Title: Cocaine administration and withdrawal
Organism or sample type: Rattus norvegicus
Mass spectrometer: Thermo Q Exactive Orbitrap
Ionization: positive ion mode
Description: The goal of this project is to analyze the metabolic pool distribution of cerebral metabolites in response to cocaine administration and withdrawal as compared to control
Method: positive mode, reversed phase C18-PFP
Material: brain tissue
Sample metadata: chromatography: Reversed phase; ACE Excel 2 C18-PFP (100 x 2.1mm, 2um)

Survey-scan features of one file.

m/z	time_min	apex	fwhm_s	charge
85.1	0.61	1.1e5	4	-
578.8	0.61	1.0e5	3	1
510.8	0.61	1.0e5	2	-
426.7	0.61	9.7e4	2	-
646.5	0.61	8.4e4	3	-
630.6	0.61	8.2e4	2	-
546.7	0.61	8.1e4	2	1
193.0	0.61	8.1e4	3	-
594.6	0.61	7.8e4	2	1
109.1	0.61	7.6e4	3	-
714.6	0.61	7.3e4	3	-
603.7	0.61	7.1e4	3	-
562.8	0.61	7.1e4	4	1
587.8	0.61	6.8e4	3	-
462.8	0.61	5.8e4	3	-
730.5	0.61	5.8e4	3	1
614.7	0.61	5.7e4	2	-
664.6	0.61	5.6e4	4	-
571.8	0.61	5.5e4	4	1
442.9	0.61	5.5e4	3	-
451.9	0.61	5.1e4	2	-
512.7	0.61	5.0e4	2	-
97.2	0.61	4.6e4	3	-
562.0	0.61	4.6e4	4	-
687.7	0.61	4.4e4	3	1
766.6	0.61	4.2e4	3	-
535.7	0.61	4.2e4	4	-
580.7	0.61	4.0e4	5	-
383.9	0.61	3.9e4	2	-
882.5	0.61	3.9e4	3	-
997.5	0.61	3.6e4	4	-
510.0	0.61	3.6e4	2	-
605.8	0.61	3.6e4	4	-
633.7	0.61	3.5e4	4	-
707.5	0.61	3.4e4	5	-
480.9	0.61	3.4e4	5	-
875.9	0.61	3.2e4	2	-
598.8	0.61	3.1e4	3	-
428.8	0.61	3.0e4	2	-
592.8	0.61	2.8e4	8	-
232.1	0.62	1.0e5	2	-
171.0	0.62	9.7e4	5	-
931.1	0.62	6.5e4	3	-
619.6	0.62	6.4e4	2	-
300.0	0.62	6.3e4	3	-
530.7	0.62	6.1e4	4	-
519.8	0.62	5.9e4	3	-
712.0	0.62	5.9e4	3	-
798.1	0.62	5.5e4	2	-
866.3	0.62	5.3e4	3	-
284.0	0.62	5.3e4	2	-
829.3	0.62	5.1e4	3	1
757.8	0.62	5.0e4	4	-
659.1	0.62	4.9e4	2	-
891.5	0.62	4.6e4	3	-
546.1	0.62	4.6e4	2	-
689.6	0.62	4.5e4	2	1
906.6	0.62	4.4e4	1	-
200.2	0.62	4.4e4	4	-
627.9	0.62	4.4e4	4	-
538.0	0.62	4.2e4	4	-
621.8	0.62	4.1e4	3	-
548.8	0.62	4.0e4	4	-
639.7	0.62	4.0e4	5	-
632.7	0.62	3.8e4	2	-
763.6	0.62	3.8e4	2	-
814.7	0.62	3.7e4	4	-
735.6	0.62	3.7e4	4	-
467.9	0.62	3.7e4	3	-
765.6	0.62	3.7e4	4	-
833.5	0.62	3.7e4	3	-
817.7	0.62	3.6e4	4	-
857.9	0.62	3.6e4	2	-
704.7	0.62	3.6e4	4	1
660.2	0.62	3.6e4	3	-
967.3	0.62	3.5e4	4	-
589.9	0.62	3.5e4	4	-
754.9	0.62	3.4e4	4	-
544.0	0.62	3.3e4	5	-
718.8	0.62	3.2e4	3	-
858.9	0.62	3.2e4	3	-
529.8	0.62	3.1e4	5	-
871.1	0.62	3.1e4	5	-
897.5	0.62	3.0e4	4	-
505.0	0.62	3.0e4	6	-
352.0	0.62	2.9e4	2	-
649.6	0.62	2.9e4	3	-
980.2	0.62	2.7e4	6	-
717.7	0.62	2.6e4	2	-
280.9	0.62	1.1e5	2	-
943.9	0.62	7.5e4	3	-
781.2	0.62	7.0e4	3	-
711.6	0.62	7.0e4	3	1
903.8	0.62	6.8e4	3	-
935.2	0.62	6.4e4	3	1
853.0	0.62	6.1e4	3	-
218.1	0.62	6.1e4	2	-
892.5	0.62	6.0e4	3	-
983.8	0.62	6.0e4	3	1
795.2	0.62	5.7e4	4	1
